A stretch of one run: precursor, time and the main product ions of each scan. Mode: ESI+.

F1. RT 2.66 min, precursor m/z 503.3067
177.1116 | 1.00
89.0604 | 0.73
133.0839 | 0.68
221.1407 | 0.18
261.1049 | 0.14
277.0716 | 0.14
267.1583 | 0.12
327.2106 | 0.12
147.0469 | 0.12
87.8931 | 0.11
251.1311 | 0.10
415.0130 | 0.10
265.1835 | 0.10
205.0567 | 0.10
279.1287 | 0.10
360.1686 | 0.10
501.2399 | 0.10
178.0621 | 0.09

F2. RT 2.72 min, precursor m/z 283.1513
283.1495 | 1.00
181.0499 | 0.87
237.0311 | 0.46
123.0426 | 0.32
219.0138 | 0.30
112.0855 | 0.27
255.0429 | 0.17
124.0814 | 0.16
200.0020 | 0.15
183.0973 | 0.14
203.0909 | 0.13
280.0663 | 0.13
233.1165 | 0.13
279.0620 | 0.13
181.9867 | 0.12
281.1741 | 0.12
247.1307 | 0.11
129.0546 | 0.11

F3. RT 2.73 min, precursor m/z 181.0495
181.0504 | 1.00
97.9993 | 0.07
159.0723 | 0.06
97.0640 | 0.05
122.0325 | 0.05
150.0576 | 0.05
160.0750 | 0.04
125.0733 | 0.04
163.0793 | 0.04
82.0423 | 0.04
154.0641 | 0.04
138.0329 | 0.04
84.0818 | 0.04
97.9679 | 0.04
110.0400 | 0.04
158.0627 | 0.03
156.0379 | 0.03
171.0691 | 0.03

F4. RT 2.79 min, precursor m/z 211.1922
112.0869 | 1.00
149.0594 | 0.76
211.1895 | 0.51
105.0336 | 0.22
150.0665 | 0.10
200.1084 | 0.06
131.0895 | 0.05
95.0472 | 0.05
180.0730 | 0.05
105.0096 | 0.05
114.9696 | 0.04
165.0194 | 0.04
175.0716 | 0.04
186.9467 | 0.04

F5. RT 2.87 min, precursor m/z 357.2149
250.1529 | 1.00
357.2160 | 0.76
216.1232 | 0.38
202.1068 | 0.36
143.0950 | 0.33
228.1261 | 0.18
159.0678 | 0.17
355.1715 | 0.17
115.0366 | 0.13
123.1127 | 0.13
105.0371 | 0.12
217.1282 | 0.12
145.0498 | 0.12
144.0659 | 0.09
206.0602 | 0.09
251.1668 | 0.09
327.0848 | 0.09
338.1190 | 0.08

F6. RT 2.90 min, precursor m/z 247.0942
247.0967 | 1.00
183.0204 | 0.13
116.1101 | 0.12
204.0532 | 0.11
240.0943 | 0.11
123.0808 | 0.10
136.9547 | 0.10
165.0659 | 0.10
189.1323 | 0.10
195.1163 | 0.09
221.0829 | 0.09
172.9457 | 0.09
215.1151 | 0.09
177.0135 | 0.08
211.0567 | 0.08
193.1182 | 0.07
228.1065 | 0.07
145.1130 | 0.07

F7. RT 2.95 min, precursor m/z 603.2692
415.1644 | 1.00
263.0801 | 0.42
245.0699 | 0.39
416.1682 | 0.21
227.0591 | 0.15
264.0813 | 0.05
433.1789 | 0.04

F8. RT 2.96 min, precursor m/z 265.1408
265.1414 | 1.00
173.0638 | 0.05
209.1142 | 0.04
105.0327 | 0.03
263.0836 | 0.03
137.1083 | 0.02
138.0613 | 0.02
102.0913 | 0.02
217.0905 | 0.02
149.0492 | 0.02
195.0161 | 0.02
255.1066 | 0.02
84.0794 | 0.02
110.9773 | 0.02
207.1339 | 0.02
121.1023 | 0.02
125.0594 | 0.02
219.1026 | 0.02

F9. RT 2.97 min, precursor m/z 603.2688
415.1640 | 1.00
263.0810 | 0.45
245.0704 | 0.43
416.1662 | 0.20
227.0588 | 0.14
181.0506 | 0.09
417.1654 | 0.06
337.1003 | 0.05
209.0472 | 0.05
365.1368 | 0.05
246.0743 | 0.05
433.1758 | 0.05
264.0852 | 0.04

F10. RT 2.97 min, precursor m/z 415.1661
415.1635 | 1.00
245.0694 | 0.82
263.0829 | 0.75
163.0397 | 0.21
246.0762 | 0.15
227.0523 | 0.14
149.0557 | 0.11
263.0520 | 0.11
263.1284 | 0.10
233.1176 | 0.10
135.0434 | 0.10
161.0629 | 0.10
209.0461 | 0.10
264.0821 | 0.10
173.0627 | 0.08
285.1140 | 0.08
331.2296 | 0.08
397.1692 | 0.07

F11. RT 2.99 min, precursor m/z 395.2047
395.2013 | 1.00
271.1217 | 0.20
272.1200 | 0.11
263.0860 | 0.10
393.6904 | 0.10
285.0634 | 0.10
135.0807 | 0.09
393.1577 | 0.09
126.0915 | 0.09
302.0899 | 0.08
302.1225 | 0.08
393.2237 | 0.08
190.1487 | 0.08
356.6507 | 0.07
196.0295 | 0.07
212.0687 | 0.07
264.1313 | 0.07
289.0821 | 0.07

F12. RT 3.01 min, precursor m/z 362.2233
133.0858 | 1.00
89.0605 | 0.66
177.1122 | 0.63
155.0989 | 0.50
163.0751 | 0.36
102.0682 | 0.31
105.0325 | 0.16
80.0550 | 0.13
344.2396 | 0.11
124.0826 | 0.11
221.1366 | 0.10
107.0733 | 0.09
178.1190 | 0.08
257.0780 | 0.08
219.0815 | 0.08
146.0912 | 0.08
129.0522 | 0.08
264.9712 | 0.07

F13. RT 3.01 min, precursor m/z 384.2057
384.2072 | 1.00
258.1363 | 0.86
382.2131 | 0.44
259.1399 | 0.24
257.1284 | 0.15
89.0595 | 0.09
184.0967 | 0.07
243.1149 | 0.07
197.1113 | 0.06
200.1265 | 0.05
188.1012 | 0.05
196.1112 | 0.04
298.1689 | 0.04
144.0790 | 0.04
310.0954 | 0.04
338.1258 | 0.03

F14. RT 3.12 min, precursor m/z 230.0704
230.0706 | 1.00
105.0332 | 0.57
215.0226 | 0.36
197.0122 | 0.29
149.0593 | 0.17
150.0636 | 0.12
179.0016 | 0.11
207.0547 | 0.06
106.0366 | 0.06
160.9919 | 0.06
163.0277 | 0.05
181.0395 | 0.05
225.0635 | 0.05
216.0246 | 0.04
145.0181 | 0.03
77.0384 | 0.03

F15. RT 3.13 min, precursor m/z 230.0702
230.0701 | 1.00
105.0334 | 0.49
215.0225 | 0.34
197.0124 | 0.21
149.0603 | 0.18
179.0012 | 0.11
150.0635 | 0.11
225.0632 | 0.10
163.0279 | 0.08
181.0383 | 0.07
160.9899 | 0.06
106.0360 | 0.06
207.0552 | 0.05
216.0255 | 0.04
145.0163 | 0.03
212.0975 | 0.03
95.0489 | 0.02
198.0166 | 0.02

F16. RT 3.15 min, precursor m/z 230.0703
230.0706 | 1.00
105.0332 | 0.46
215.0226 | 0.28
197.0121 | 0.22
150.0638 | 0.10
149.0594 | 0.09
179.0016 | 0.08
225.0639 | 0.06
181.0385 | 0.05
207.0548 | 0.05
106.0374 | 0.04
212.0990 | 0.04
160.9905 | 0.04
163.0299 | 0.04
216.0263 | 0.03

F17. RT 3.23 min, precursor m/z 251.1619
251.1625 | 1.00
236.0616 | 0.06
233.1603 | 0.05
87.0440 | 0.05
145.0975 | 0.05
93.0664 | 0.04
178.1187 | 0.04
180.0837 | 0.04
198.7653 | 0.04
208.1065 | 0.04
232.0803 | 0.04
235.9469 | 0.04
211.0150 | 0.04
121.1015 | 0.04
182.1074 | 0.04
151.1252 | 0.03
188.1454 | 0.03
203.0246 | 0.03

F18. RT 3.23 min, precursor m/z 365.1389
365.1355 | 1.00
251.1272 | 0.06
363.1803 | 0.05
363.1224 | 0.05
331.1984 | 0.05
149.0618 | 0.03
255.1758 | 0.03
105.0327 | 0.03
349.2046 | 0.03
363.2191 | 0.03
267.1028 | 0.02
249.0658 | 0.02
279.1655 | 0.02
353.1053 | 0.02
265.1458 | 0.02
267.0692 | 0.02
156.1120 | 0.02
219.0051 | 0.02

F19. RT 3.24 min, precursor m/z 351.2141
351.2162 | 1.00
349.1971 | 0.15
349.1304 | 0.09
349.1663 | 0.07
211.1499 | 0.06
235.0923 | 0.06
215.0229 | 0.06
333.1502 | 0.06
157.1261 | 0.05
335.2178 | 0.05
319.6687 | 0.04
349.2458 | 0.04
151.0956 | 0.04
214.1208 | 0.04
263.1023 | 0.04
190.0575 | 0.04
264.0193 | 0.04
127.1146 | 0.04

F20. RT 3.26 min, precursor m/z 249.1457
249.1462 | 1.00
215.0216 | 0.03
236.1324 | 0.03
227.0809 | 0.03
207.0764 | 0.03
189.0914 | 0.02
198.0761 | 0.02
121.0618 | 0.02
145.0493 | 0.02
105.0339 | 0.02
239.0957 | 0.02
168.0642 | 0.02
101.0898 | 0.02
176.1158 | 0.02
215.0568 | 0.02
237.0926 | 0.02
235.0814 | 0.02
189.1238 | 0.02

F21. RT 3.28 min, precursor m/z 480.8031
177.1101 | 1.00
281.1610 | 0.97
478.2615 | 0.96
89.0599 | 0.90
160.9922 | 0.80
479.2612 | 0.78
187.0996 | 0.77
255.0584 | 0.65
383.1385 | 0.59
107.0505 | 0.58
215.0199 | 0.53
249.1557 | 0.53
365.1187 | 0.53
125.0947 | 0.49
133.0859 | 0.49
263.2508 | 0.47
123.0450 | 0.46
179.0825 | 0.46

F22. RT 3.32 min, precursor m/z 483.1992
483.1989 | 1.00
233.0804 | 0.09
124.0766 | 0.08
133.0865 | 0.07
343.1382 | 0.07
480.2223 | 0.07
481.2845 | 0.06
414.2131 | 0.05
197.0100 | 0.05
227.0183 | 0.05
481.2206 | 0.05
407.0635 | 0.05
481.1694 | 0.05
184.1310 | 0.05
374.0630 | 0.04
481.2440 | 0.04
193.0625 | 0.04
157.0565 | 0.04

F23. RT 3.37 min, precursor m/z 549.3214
337.1039 | 1.00
338.1097 | 0.32
89.0601 | 0.31
133.0848 | 0.30
177.1125 | 0.20
233.0804 | 0.17
166.0908 | 0.15
188.1045 | 0.14
210.1190 | 0.08
87.0427 | 0.06
221.1400 | 0.05
232.1342 | 0.05
144.0782 | 0.04
178.1154 | 0.04
547.3392 | 0.04
163.0394 | 0.04

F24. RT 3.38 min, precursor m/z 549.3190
337.1049 | 1.00
338.1062 | 0.23
133.0859 | 0.21
89.0598 | 0.18
233.0797 | 0.12
210.1177 | 0.09
177.1109 | 0.08
188.1051 | 0.07
166.0912 | 0.07
144.0757 | 0.07
221.1404 | 0.07
232.1331 | 0.06
254.1451 | 0.05
134.0905 | 0.04

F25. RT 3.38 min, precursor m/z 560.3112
560.3111 | 1.00
557.8445 | 0.11
549.3231 | 0.10
233.0789 | 0.08
133.0859 | 0.08
337.1081 | 0.07
558.3577 | 0.06
557.2934 | 0.05
177.1123 | 0.04
249.1412 | 0.04
276.1524 | 0.04
253.7918 | 0.03
254.1310 | 0.03
221.1407 | 0.03
232.1028 | 0.03
232.1258 | 0.03
89.0594 | 0.03
205.0441 | 0.03

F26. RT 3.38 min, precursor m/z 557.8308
89.0603 | 1.00
557.8374 | 0.69
549.3201 | 0.49
133.0844 | 0.39
549.8152 | 0.31
232.1253 | 0.22
144.0795 | 0.19
233.0858 | 0.19
274.1409 | 0.18
347.1525 | 0.18
276.1442 | 0.17
303.1398 | 0.16
510.2073 | 0.16
175.1018 | 0.15
305.1684 | 0.15
555.3419 | 0.15
188.1098 | 0.15
177.1146 | 0.14

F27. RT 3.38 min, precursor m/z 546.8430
337.1039 | 1.00
338.1099 | 0.14
233.0800 | 0.11
89.0596 | 0.08
133.0840 | 0.07
134.0910 | 0.04

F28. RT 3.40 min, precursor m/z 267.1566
267.1553 | 1.00
111.0783 | 0.09
165.1246 | 0.08
151.0823 | 0.07
223.0430 | 0.07
109.0979 | 0.07
251.0454 | 0.07
95.0518 | 0.06
100.9917 | 0.06
151.0371 | 0.06
162.0713 | 0.06
223.0880 | 0.06
91.0543 | 0.06
250.1471 | 0.06
158.0082 | 0.06
175.0052 | 0.06
199.1102 | 0.06
231.1276 | 0.06

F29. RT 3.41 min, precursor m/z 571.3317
133.0854 | 1.00
210.1167 | 0.55
166.0907 | 0.51
89.0596 | 0.46
365.1340 | 0.38
144.0750 | 0.38
177.1129 | 0.36
232.1324 | 0.32
221.1387 | 0.29
276.1566 | 0.25
199.1257 | 0.22
188.1021 | 0.22
261.1074 | 0.22
571.3342 | 0.21
254.1418 | 0.20
337.1093 | 0.19
568.8499 | 0.18
90.0619 | 0.13

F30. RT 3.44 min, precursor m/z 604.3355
604.3369 | 1.00
601.8528 | 0.24
602.3561 | 0.18
289.1047 | 0.17
593.8503 | 0.12
337.1035 | 0.12
133.0836 | 0.10
601.3351 | 0.08
188.1078 | 0.06
365.1370 | 0.06
593.3524 | 0.06
197.0110 | 0.04
399.0768 | 0.03
89.0603 | 0.03
300.0960 | 0.03
594.3418 | 0.03
183.0662 | 0.03
320.1848 | 0.03

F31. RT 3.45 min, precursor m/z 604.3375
604.3364 | 1.00
89.0592 | 0.29
602.3633 | 0.20
177.1109 | 0.19
601.8646 | 0.15
289.1058 | 0.13
221.1318 | 0.12
133.0855 | 0.11
365.1321 | 0.07
80.0539 | 0.07
305.1501 | 0.07
601.2373 | 0.07
313.1073 | 0.07
383.1004 | 0.07
315.1105 | 0.07
580.8718 | 0.07
593.8380 | 0.06
293.1813 | 0.06

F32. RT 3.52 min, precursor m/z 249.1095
249.1102 | 1.00
231.1363 | 0.02
247.0431 | 0.02
172.9440 | 0.02
220.1337 | 0.02
214.1152 | 0.02
191.0173 | 0.01
165.1199 | 0.01
208.0920 | 0.01
115.9559 | 0.01
161.0926 | 0.01
236.1078 | 0.01
187.0826 | 0.01
203.1455 | 0.01
206.0900 | 0.01
210.1111 | 0.01
109.0304 | 0.01
137.0626 | 0.01

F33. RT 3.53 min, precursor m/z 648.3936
337.1051 | 1.00
338.1121 | 0.17
133.0872 | 0.11
177.1107 | 0.07
149.0593 | 0.07
221.1376 | 0.06
155.0979 | 0.05
337.1982 | 0.05
243.1494 | 0.04
339.1147 | 0.04
89.0608 | 0.04

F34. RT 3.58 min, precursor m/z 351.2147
351.2136 | 1.00
349.1581 | 0.20
349.1994 | 0.11
335.2255 | 0.04
139.1115 | 0.04
250.1451 | 0.04
195.1629 | 0.03
249.1494 | 0.02
211.1448 | 0.02
333.6544 | 0.02
230.2071 | 0.02
327.0591 | 0.02
207.1217 | 0.02
262.1200 | 0.02
81.0753 | 0.02
199.1508 | 0.02
97.1091 | 0.02
272.2058 | 0.02

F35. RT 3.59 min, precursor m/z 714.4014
714.4062 | 1.00
711.9293 | 0.56
712.4359 | 0.47
351.2135 | 0.18
703.9371 | 0.17
144.0775 | 0.17
130.0841 | 0.16
89.0615 | 0.15
166.0952 | 0.13
682.3994 | 0.11
133.9913 | 0.10
399.1306 | 0.10
421.1879 | 0.09
277.0856 | 0.09
459.6825 | 0.09
602.3429 | 0.09
620.6978 | 0.09
181.0508 | 0.09

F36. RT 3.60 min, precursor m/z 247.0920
247.0945 | 1.00
93.0665 | 0.13
228.2052 | 0.13
208.0778 | 0.10
228.1663 | 0.10
130.9886 | 0.09
197.0192 | 0.09
202.1049 | 0.09
152.9916 | 0.08
165.0760 | 0.08
224.0280 | 0.08
82.0657 | 0.07
97.0634 | 0.07
206.0309 | 0.07
108.0549 | 0.06
111.0774 | 0.06
175.1556 | 0.06
215.0258 | 0.06

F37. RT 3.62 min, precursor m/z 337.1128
335.1830 | 1.00
317.1489 | 0.06
310.1591 | 0.05
251.0872 | 0.05
109.1037 | 0.05
289.0934 | 0.05
256.1837 | 0.04
80.0266 | 0.04

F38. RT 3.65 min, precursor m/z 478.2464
281.1541 | 1.00
211.0739 | 0.18
107.0462 | 0.17
233.0862 | 0.15
282.1566 | 0.15
89.0597 | 0.13
336.1121 | 0.13
199.0815 | 0.13
210.1253 | 0.11
267.1565 | 0.11
329.9500 | 0.11
279.1150 | 0.11
303.0941 | 0.10
323.1108 | 0.10
212.0706 | 0.10
265.1019 | 0.10
475.2719 | 0.10
182.0324 | 0.09

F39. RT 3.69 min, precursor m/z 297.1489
297.1512 | 1.00
209.1139 | 0.29
279.1400 | 0.28
155.1052 | 0.24
295.2417 | 0.21
251.1084 | 0.20
211.0805 | 0.20
213.0972 | 0.20
237.0902 | 0.19
238.0988 | 0.16
295.1525 | 0.16
205.0663 | 0.15
281.1577 | 0.15
181.0645 | 0.14
277.2112 | 0.14
146.1043 | 0.13
125.0573 | 0.12
220.0872 | 0.12

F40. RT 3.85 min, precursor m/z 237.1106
163.0756 | 1.00
105.0330 | 0.42
237.1104 | 0.20

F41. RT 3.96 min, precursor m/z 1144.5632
502.2958 | 1.00
503.2980 | 0.33
484.2831 | 0.13
466.2747 | 0.12
504.3032 | 0.06
467.2784 | 0.05
485.2870 | 0.05

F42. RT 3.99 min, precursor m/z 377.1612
258.1011 | 1.00
215.0234 | 0.13
197.0144 | 0.09
295.0851 | 0.07
259.1043 | 0.06
179.0013 | 0.05
160.9905 | 0.05
197.0857 | 0.05

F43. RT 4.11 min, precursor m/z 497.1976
261.1093 | 1.00
497.2025 | 0.49
259.0943 | 0.40
171.1157 | 0.09
262.1097 | 0.07
495.3018 | 0.07
117.0720 | 0.06
466.2697 | 0.06
377.1559 | 0.06
438.1874 | 0.04
157.0823 | 0.04
437.1671 | 0.04

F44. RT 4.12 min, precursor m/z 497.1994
259.0948 | 1.00
261.1091 | 0.77
497.2009 | 0.23
260.0969 | 0.13
262.1097 | 0.08

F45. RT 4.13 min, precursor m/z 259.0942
259.0939 | 1.00
258.1017 | 0.01

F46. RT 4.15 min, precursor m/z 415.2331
261.1104 | 1.00
415.2285 | 0.80
125.0946 | 0.27
149.0597 | 0.21
163.0721 | 0.17
189.1201 | 0.17
215.0194 | 0.13
181.9234 | 0.12
413.1676 | 0.12
395.2441 | 0.12
111.0847 | 0.11
413.3018 | 0.11
188.0614 | 0.10
249.0958 | 0.10
245.1379 | 0.10
259.0948 | 0.10
258.0589 | 0.10
270.1501 | 0.10

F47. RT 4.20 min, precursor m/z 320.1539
107.0495 | 1.00
283.1702 | 0.38
188.0770 | 0.38
170.0685 | 0.27
267.0915 | 0.23
223.0878 | 0.20
251.0951 | 0.19
189.1273 | 0.17
179.0728 | 0.16
284.1709 | 0.12
249.0806 | 0.10
268.0856 | 0.05
253.0727 | 0.05
264.0982 | 0.04
197.0818 | 0.04

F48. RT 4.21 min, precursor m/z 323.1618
323.1622 | 1.00
321.1703 | 0.12
313.0985 | 0.11
107.0478 | 0.08
217.0744 | 0.07
321.1407 | 0.07
201.0463 | 0.07
306.1858 | 0.06
154.0919 | 0.06
156.0447 | 0.06
223.1051 | 0.06
287.1473 | 0.06
181.0702 | 0.05
271.0897 | 0.05
297.0982 | 0.05
125.0776 | 0.05
173.0503 | 0.05
291.0777 | 0.05

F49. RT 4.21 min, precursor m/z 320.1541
107.0501 | 1.00
188.0753 | 0.65
267.0889 | 0.49
170.0686 | 0.44
283.1657 | 0.39
249.0791 | 0.23
251.0900 | 0.21
147.0791 | 0.20
189.1274 | 0.17
179.0705 | 0.15
223.0909 | 0.14
197.9676 | 0.13
197.0820 | 0.12
108.0537 | 0.12
190.0767 | 0.10
133.0647 | 0.09
215.0253 | 0.09
161.0626 | 0.09

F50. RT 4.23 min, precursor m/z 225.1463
225.1451 | 1.00
202.1017 | 0.21
201.0991 | 0.15
105.0343 | 0.13
161.0693 | 0.11
109.0984 | 0.11
203.0968 | 0.10
169.0206 | 0.10
135.1187 | 0.09
167.1109 | 0.09
174.0725 | 0.08
175.1344 | 0.08
157.0172 | 0.08
161.1385 | 0.08
137.1179 | 0.07
211.0968 | 0.07
160.0582 | 0.07
175.0760 | 0.07

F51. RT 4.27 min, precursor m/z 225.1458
225.1463 | 1.00
202.1011 | 0.13
211.1177 | 0.11
150.9838 | 0.10
194.1093 | 0.10
121.1032 | 0.09
139.1301 | 0.09
95.0067 | 0.09
143.0538 | 0.08
137.0919 | 0.08
151.0465 | 0.07
179.0009 | 0.07
207.0300 | 0.07
114.0899 | 0.06
158.0607 | 0.06
182.1043 | 0.06
172.0931 | 0.06
193.0992 | 0.06

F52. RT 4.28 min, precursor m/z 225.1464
225.1439 | 1.00
193.0991 | 0.15
202.1037 | 0.13
211.1024 | 0.07
217.0783 | 0.06
135.0822 | 0.05
185.0988 | 0.05
85.0634 | 0.05
125.0914 | 0.05
194.1087 | 0.04
212.1177 | 0.04
214.1170 | 0.04
183.0844 | 0.04
183.1020 | 0.04
99.0873 | 0.04
109.0996 | 0.03
105.0292 | 0.03
119.0841 | 0.03

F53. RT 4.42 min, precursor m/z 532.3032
261.1069 | 1.00
532.2960 | 0.26
321.2067 | 0.21
329.1012 | 0.14
203.1066 | 0.13
168.9811 | 0.12
358.2345 | 0.11
336.2194 | 0.11
199.1240 | 0.10
495.3162 | 0.09
133.1002 | 0.09
259.0998 | 0.09
338.1047 | 0.09
234.1453 | 0.09
337.1023 | 0.09
237.0355 | 0.08
279.1651 | 0.08
520.7244 | 0.08

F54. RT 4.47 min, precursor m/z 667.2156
353.0993 | 1.00
337.1051 | 0.48
354.1046 | 0.18
338.1082 | 0.14

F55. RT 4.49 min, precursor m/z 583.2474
523.2206 | 1.00
524.2191 | 0.81
463.2004 | 0.76
337.1055 | 0.74
201.1280 | 0.68
137.0609 | 0.57
267.1559 | 0.54
464.1949 | 0.49
403.1800 | 0.45
261.1121 | 0.42
299.1360 | 0.41
344.1347 | 0.40
362.0921 | 0.40
283.0912 | 0.39
581.2443 | 0.39
193.1229 | 0.38
383.1093 | 0.37
131.0857 | 0.36

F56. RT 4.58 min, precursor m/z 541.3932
175.1333 | 1.00
117.0922 | 0.80
233.1748 | 0.58
541.3985 | 0.53
337.1040 | 0.30
498.4983 | 0.28
291.2159 | 0.23
118.0934 | 0.22
507.5078 | 0.22
261.1132 | 0.18
149.0622 | 0.16
176.1334 | 0.16
538.2216 | 0.16
539.3011 | 0.15
225.1065 | 0.15
367.2558 | 0.14
115.0734 | 0.13
539.1896 | 0.13

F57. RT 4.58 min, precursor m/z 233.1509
233.1495 | 1.00
105.0332 | 0.20
211.0490 | 0.11
209.9330 | 0.10
169.0432 | 0.10
152.1172 | 0.09
226.1274 | 0.08
171.0405 | 0.08
217.0369 | 0.08
106.0643 | 0.07
158.0137 | 0.07
210.0353 | 0.07
221.0539 | 0.07
106.0363 | 0.06
197.0045 | 0.06
183.0648 | 0.05
161.9907 | 0.05

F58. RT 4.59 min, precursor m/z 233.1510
233.1507 | 1.00
105.0338 | 0.17
220.1327 | 0.08
85.0476 | 0.07
165.0152 | 0.06
132.0928 | 0.06
176.9903 | 0.05
215.0190 | 0.05
159.1137 | 0.05
181.0088 | 0.05
197.0150 | 0.04
121.0660 | 0.04
200.0616 | 0.04
186.9561 | 0.03

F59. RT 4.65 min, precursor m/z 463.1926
463.1951 | 1.00
347.1086 | 0.06
461.2516 | 0.06
461.2867 | 0.06
362.2750 | 0.05
219.1770 | 0.03
220.1787 | 0.02
348.1175 | 0.02
245.1133 | 0.02
145.0980 | 0.02
220.0729 | 0.02
239.1627 | 0.02
355.8982 | 0.02
306.2088 | 0.02
191.1120 | 0.02
461.3920 | 0.02
263.1002 | 0.02
332.1539 | 0.02

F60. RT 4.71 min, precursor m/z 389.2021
266.1284 | 1.00
238.0971 | 0.66
154.0015 | 0.22
163.0085 | 0.20
210.0660 | 0.17
247.0997 | 0.14
191.0423 | 0.13
219.0563 | 0.12
237.0624 | 0.12
182.0310 | 0.12
275.1311 | 0.08
373.2673 | 0.08
150.0619 | 0.07
134.1049 | 0.06
141.0091 | 0.06
265.8394 | 0.06
369.2052 | 0.06
127.1056 | 0.05

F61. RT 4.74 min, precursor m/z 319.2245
319.2227 | 1.00
317.2082 | 0.08
317.1784 | 0.07
121.1021 | 0.06
155.0918 | 0.06
266.1112 | 0.06
302.1553 | 0.06
107.0606 | 0.06
295.1237 | 0.06
120.0689 | 0.05
128.0606 | 0.05
203.0588 | 0.05
151.0624 | 0.05
229.0750 | 0.05
317.1341 | 0.05
107.0412 | 0.04
133.0983 | 0.04
243.0582 | 0.04

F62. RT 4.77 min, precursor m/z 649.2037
337.1039 | 1.00
338.1045 | 0.18
335.0905 | 0.18
336.0903 | 0.05

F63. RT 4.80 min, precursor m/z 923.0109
923.0134 | 1.00
789.9901 | 0.58
677.9745 | 0.35
565.9615 | 0.20
321.9277 | 0.17
247.9316 | 0.13
453.9528 | 0.12
790.9922 | 0.11
451.9541 | 0.07
319.9303 | 0.07
433.9422 | 0.06
245.9341 | 0.06
678.9767 | 0.06
341.9353 | 0.05
250.9102 | 0.05
229.9226 | 0.05
342.9222 | 0.05
454.9349 | 0.05

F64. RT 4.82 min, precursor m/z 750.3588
613.2810 | 1.00
313.1777 | 0.95
575.2449 | 0.74
515.2313 | 0.72
455.2008 | 0.65
695.2873 | 0.65
635.2845 | 0.60
130.0732 | 0.51
183.1124 | 0.50
298.1479 | 0.46
155.0921 | 0.43
149.0590 | 0.42
169.1011 | 0.42
635.2210 | 0.42
599.2545 | 0.41
433.2217 | 0.40
367.2315 | 0.39
435.2299 | 0.39

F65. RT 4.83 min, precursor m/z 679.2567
365.1372 | 1.00
337.1041 | 0.59
366.1361 | 0.19
338.1065 | 0.16
677.4477 | 0.05
167.1083 | 0.05
152.0904 | 0.05
365.0312 | 0.05

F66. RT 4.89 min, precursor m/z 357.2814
357.2795 | 1.00
163.0754 | 0.48
147.0434 | 0.19
135.1184 | 0.16
147.1199 | 0.16
149.0614 | 0.16
149.1337 | 0.15
201.1531 | 0.15
119.0842 | 0.14
355.2913 | 0.14
148.0482 | 0.12
184.1267 | 0.11
215.1758 | 0.10
261.1964 | 0.10
163.0183 | 0.10
187.1512 | 0.10
311.2069 | 0.09
213.0186 | 0.09

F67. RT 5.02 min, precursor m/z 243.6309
85.1012 | 1.00
232.1384 | 0.88
177.0799 | 0.86
232.1037 | 0.86
215.2038 | 0.84
241.1256 | 0.69
211.0786 | 0.67
136.9111 | 0.65
121.1000 | 0.61
124.1103 | 0.59
145.0746 | 0.59
171.1100 | 0.59
201.0945 | 0.59
169.0514 | 0.57
218.0374 | 0.57
223.1194 | 0.57
147.0523 | 0.55
211.0997 | 0.55

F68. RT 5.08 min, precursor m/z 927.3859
923.0157 | 1.00
927.3855 | 0.68
924.0134 | 0.32
867.3601 | 0.15
922.9305 | 0.09
868.3644 | 0.09
807.3528 | 0.07
365.2106 | 0.07
925.0168 | 0.07
627.2834 | 0.06
790.9862 | 0.06
247.9321 | 0.06
678.9761 | 0.06
507.2373 | 0.04
748.3203 | 0.04
169.1010 | 0.04

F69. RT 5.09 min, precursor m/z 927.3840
927.3839 | 1.00
923.0140 | 0.75
924.0168 | 0.30
867.3565 | 0.20
807.3480 | 0.11
305.1902 | 0.09
868.3740 | 0.09
790.9910 | 0.08
922.9395 | 0.06
677.9793 | 0.06
627.2793 | 0.06
925.0187 | 0.05
365.2133 | 0.05
747.3174 | 0.05
678.9740 | 0.04
869.3785 | 0.04
567.2506 | 0.04
789.9937 | 0.04

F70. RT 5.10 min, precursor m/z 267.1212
267.1197 | 1.00
250.0888 | 0.10
209.0685 | 0.08
93.0749 | 0.08
118.9220 | 0.07
209.0961 | 0.07
176.0282 | 0.07
180.9810 | 0.07
245.1087 | 0.06
257.0552 | 0.06
197.0073 | 0.05
235.0871 | 0.05
250.1391 | 0.05
211.0597 | 0.05
245.0797 | 0.05
135.1060 | 0.05
163.1069 | 0.05
225.1628 | 0.04

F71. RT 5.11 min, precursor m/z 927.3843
927.3848 | 1.00
923.0150 | 0.51
924.0165 | 0.20
867.3575 | 0.16
868.3675 | 0.11
807.3501 | 0.06
365.2105 | 0.06
305.1871 | 0.05
627.2852 | 0.04
790.9832 | 0.04
747.3233 | 0.03
869.3694 | 0.03
687.3087 | 0.03
193.0978 | 0.02
678.9696 | 0.02
321.9283 | 0.02

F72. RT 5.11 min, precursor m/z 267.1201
267.1213 | 1.00
199.0041 | 0.14
211.0666 | 0.14
215.0292 | 0.13
154.1208 | 0.12
224.9460 | 0.11
99.0815 | 0.10
97.1011 | 0.09
172.9497 | 0.09
197.0141 | 0.09
181.9327 | 0.08
246.9995 | 0.08
229.0380 | 0.08
145.0818 | 0.07
147.0804 | 0.07
161.1389 | 0.07
183.0289 | 0.07
210.0985 | 0.07

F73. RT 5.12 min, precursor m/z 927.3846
927.3857 | 1.00
923.0151 | 0.81
924.0166 | 0.29
867.3604 | 0.23
687.2962 | 0.08
627.2753 | 0.06
868.3718 | 0.06
305.1927 | 0.05
567.2574 | 0.05
247.9330 | 0.05
922.0147 | 0.05
807.3317 | 0.05
869.3549 | 0.04
225.1279 | 0.04
747.3196 | 0.04
169.0999 | 0.04
167.0844 | 0.04
677.9685 | 0.03

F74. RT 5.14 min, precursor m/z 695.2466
381.1312 | 1.00
382.1350 | 0.28
337.1057 | 0.17

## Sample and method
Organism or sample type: Homo sapiens
MS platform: maXis
Sample: material: feces
Data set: Danone fermentation study
Keywords: fecal, fermentation, fermented foods
